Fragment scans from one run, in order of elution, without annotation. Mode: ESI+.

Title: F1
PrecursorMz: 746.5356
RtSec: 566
MZ  int
87.045  222
99.083  297
115.077  394
117.092  932
157.106  364
175.134  598
233.176  434
313.202  235
331.213  362
389.253  748
447.297  999
448.302  222
505.340  822
506.340  247
563.382  621
621.421  576
679.466  546
737.512  275
END

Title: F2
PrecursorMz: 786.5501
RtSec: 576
MZ  int
117.091  47
157.104  27
157.122  23
184.074  21
186.122  30
244.167  19
313.201  23
331.212  19
337.109  21
389.255  37
445.236  19
447.294  42
505.338  37
563.378  36
621.423  43
679.466  27
737.506  25
786.547  999
END

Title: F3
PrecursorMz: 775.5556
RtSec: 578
MZ  int
99.082  277
115.077  463
117.092  999
157.106  343
157.122  265
175.133  501
233.175  395
313.201  296
331.210  290
389.253  561
390.254  186
447.296  824
505.340  579
563.380  399
621.423  529
622.429  223
679.468  431
737.510  297
END

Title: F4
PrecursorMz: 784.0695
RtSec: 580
MZ  int
99.083  276
115.075  416
117.092  872
157.105  402
175.133  999
184.075  476
186.127  488
233.177  487
371.242  236
389.256  418
447.292  411
505.339  651
506.341  234
563.385  503
621.419  505
679.463  506
737.508  296
738.512  250
END

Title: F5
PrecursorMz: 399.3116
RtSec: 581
MZ  int
115.965  121
396.463  67
397.295  46
397.365  42
399.311  999
END

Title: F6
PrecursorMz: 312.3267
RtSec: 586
MZ  int
74.063  28
105.035  427
106.033  31
149.061  999
150.064  39
312.328  615
END

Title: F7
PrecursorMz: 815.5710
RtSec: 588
MZ  int
81.033  19
99.081  29
117.091  42
157.104  33
157.124  34
175.135  43
186.125  28
233.179  19
331.205  17
389.253  43
447.300  47
505.336  50
506.337  18
563.381  46
621.423  58
679.468  49
737.508  48
815.567  999
END

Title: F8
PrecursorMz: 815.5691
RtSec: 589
MZ  int
99.084  15
117.093  47
157.103  22
175.133  39
186.125  28
233.178  21
337.112  15
371.240  15
389.254  37
447.300  37
505.340  62
506.346  18
563.381  46
621.421  37
679.466  31
737.507  29
795.557  24
815.567  999
END

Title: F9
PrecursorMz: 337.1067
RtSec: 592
MZ  int
335.185  103
337.107  999
END

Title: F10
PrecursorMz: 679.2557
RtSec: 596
MZ  int
337.106  480
338.110  96
365.138  999
366.141  199
367.140  36
END

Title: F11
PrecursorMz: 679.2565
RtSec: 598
MZ  int
337.105  469
338.111  91
365.138  999
366.141  213
367.144  26
END

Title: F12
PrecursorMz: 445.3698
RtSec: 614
MZ  int
81.071  111
95.086  93
107.086  149
111.120  80
137.061  165
139.077  393
149.135  113
151.077  81
165.054  122
179.070  124
259.036  133
307.301  109
315.100  91
333.101  105
389.172  212
417.381  118
443.336  999
445.366  115
END

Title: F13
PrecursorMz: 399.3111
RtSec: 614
MZ  int
115.965  50
163.075  32
284.301  47
396.429  119
397.427  61
399.310  999
END

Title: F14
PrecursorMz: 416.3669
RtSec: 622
MZ  int
122.074  29
123.081  33
150.068  264
151.076  999
152.081  159
163.076  28
164.083  29
177.092  59
191.107  209
192.112  22
205.124  25
416.367  291
END

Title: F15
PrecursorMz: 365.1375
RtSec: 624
MZ  int
243.099  43
365.137  999
END

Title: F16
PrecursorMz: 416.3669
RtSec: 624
MZ  int
122.072  25
123.081  44
150.068  241
151.076  999
152.080  150
163.077  22
164.085  27
177.091  52
191.107  225
192.110  26
205.124  29
416.367  325
END

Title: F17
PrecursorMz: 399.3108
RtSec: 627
MZ  int
117.962  59
144.140  99
157.100  37
396.423  213
397.350  220
397.428  89
399.310  999
END

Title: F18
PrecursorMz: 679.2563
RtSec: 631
MZ  int
337.106  615
338.107  88
365.137  999
366.142  242
END

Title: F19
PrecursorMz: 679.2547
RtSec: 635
MZ  int
337.108  553
338.110  84
365.068  21
365.138  999
366.142  245
367.141  46
END

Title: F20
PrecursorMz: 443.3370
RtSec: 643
MZ  int
179.069  99
315.091  89
333.109  53
389.172  87
443.334  999
END

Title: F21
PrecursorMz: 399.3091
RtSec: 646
MZ  int
115.967  64
133.975  46
396.421  112
397.296  46
399.309  999
END

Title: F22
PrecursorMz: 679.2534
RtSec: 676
MZ  int
337.104  529
338.107  79
338.161  28
339.111  35
365.137  999
366.141  205
677.477  31
END

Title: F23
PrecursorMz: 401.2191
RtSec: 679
MZ  int
147.117  113
191.144  144
246.093  103
248.072  262
250.064  82
264.104  265
266.097  127
271.115  82
329.040  80
330.035  86
344.667  131
345.172  130
352.680  999
353.180  422
353.676  411
354.178  172
354.679  144
399.310  816
END

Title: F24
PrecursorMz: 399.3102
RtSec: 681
MZ  int
116.971  73
133.973  49
147.118  106
149.987  67
157.015  50
191.145  52
248.073  53
264.101  69
344.684  64
352.682  226
353.181  52
399.310  999
END

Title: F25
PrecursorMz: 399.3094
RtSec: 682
MZ  int
115.964  54
116.972  51
147.120  64
248.070  62
324.652  64
344.663  43
352.679  197
353.181  60
353.679  101
399.311  999
END

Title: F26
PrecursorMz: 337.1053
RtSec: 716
MZ  int
185.005  76
335.182  131
337.105  999
END

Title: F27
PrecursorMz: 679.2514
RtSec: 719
MZ  int
337.104  506
338.107  100
365.136  999
366.140  274
367.143  49
END

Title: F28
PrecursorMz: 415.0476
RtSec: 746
MZ  int
105.034  409
106.037  64
149.060  999
150.064  139
150.987  106
168.994  46
176.998  38
194.973  45
195.009  116
212.985  145
220.992  45
230.997  71
238.999  259
257.009  26
265.015  62
281.029  25
283.027  226
284.026  48
END

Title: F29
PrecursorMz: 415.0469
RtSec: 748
MZ  int
105.034  486
106.036  32
149.060  999
150.061  83
150.985  124
168.997  80
177.001  36
195.011  80
212.985  116
215.027  46
220.987  57
230.993  42
239.001  216
257.010  43
265.015  41
281.017  37
283.024  235
284.028  59
END

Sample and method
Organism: Homo sapiens
Acquired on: maXis
Preparation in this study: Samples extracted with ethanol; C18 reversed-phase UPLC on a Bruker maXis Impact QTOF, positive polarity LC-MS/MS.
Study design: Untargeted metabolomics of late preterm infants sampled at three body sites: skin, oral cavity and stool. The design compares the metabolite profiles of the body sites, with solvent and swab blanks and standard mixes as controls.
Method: C18 RP-UPLC maXis Impact positive mode
Material: feces
Clinical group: healthy late preterm infant
Tags: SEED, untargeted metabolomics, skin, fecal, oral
